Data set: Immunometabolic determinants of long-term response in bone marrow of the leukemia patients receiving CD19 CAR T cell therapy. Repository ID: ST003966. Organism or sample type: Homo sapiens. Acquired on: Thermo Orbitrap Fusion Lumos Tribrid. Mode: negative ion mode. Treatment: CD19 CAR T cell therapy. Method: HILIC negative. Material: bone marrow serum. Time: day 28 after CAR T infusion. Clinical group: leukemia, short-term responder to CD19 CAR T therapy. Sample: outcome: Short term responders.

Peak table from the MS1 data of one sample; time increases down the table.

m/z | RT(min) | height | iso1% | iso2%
303.050 | 5.90 | 2.6e5 | - | -
505.209 | 5.90 | 1.7e5 | - | -
263.889 | 5.90 | 1.1e5 | - | -
305.047 | 5.90 | 7.0e4 | - | -
96.970 | 5.90 | 7.0e4 | - | -
125.900 | 5.90 | 6.8e4 | - | -
255.822 | 5.91 | 1.0e6 | - | -
257.819 | 5.91 | 9.2e5 | - | -
73.030 | 5.91 | 6.8e5 | - | -
259.816 | 5.91 | 3.2e5 | - | -
219.845 | 5.91 | 1.5e5 | - | -
116.010 | 5.91 | 1.3e5 | - | -
221.842 | 5.91 | 1.0e5 | - | -
70.946 | 5.92 | 4.3e5 | - | -
158.082 | 5.92 | 1.6e5 | - | -
166.132 | 5.93 | 3.9e5 | - | -
139.985 | 5.95 | 2.6e5 | - | -
73.029 | 5.97 | 5.3e5 | - | -
265.111 | 6.01 | 4.2e5 | - | -
70.946 | 6.04 | 6.3e5 | - | -
87.973 | 6.04 | 3.4e5 | - | -
140.976 | 6.06 | 3.3e5 | - | -
142.973 | 6.06 | 3.1e5 | - | -
195.976 | 6.06 | 2.0e5 | - | -
193.979 | 6.06 | 1.7e5 | - | -
197.973 | 6.06 | 1.0e5 | - | -
108.920 | 6.06 | 8.3e4 | - | -
106.923 | 6.06 | 7.4e4 | - | -
72.943 | 6.07 | 5.2e5 | - | -
87.973 | 6.07 | 3.7e5 | - | -
125.946 | 6.07 | 1.2e5 | - | -
74.940 | 6.07 | 1.1e5 | - | -
144.970 | 6.07 | 1.0e5 | - | -
123.949 | 6.08 | 1.2e5 | - | -
70.946 | 6.08 | 6.1e5 | - | -
89.970 | 6.08 | 2.7e5 | - | -
75.009 | 6.09 | 6.5e5 | 2 | -
87.009 | 6.10 | 4.8e5 | 4 | -
121.044 | 6.11 | 5.5e5 | 5 | -
151.071 | 6.11 | 2.9e5 | - | -
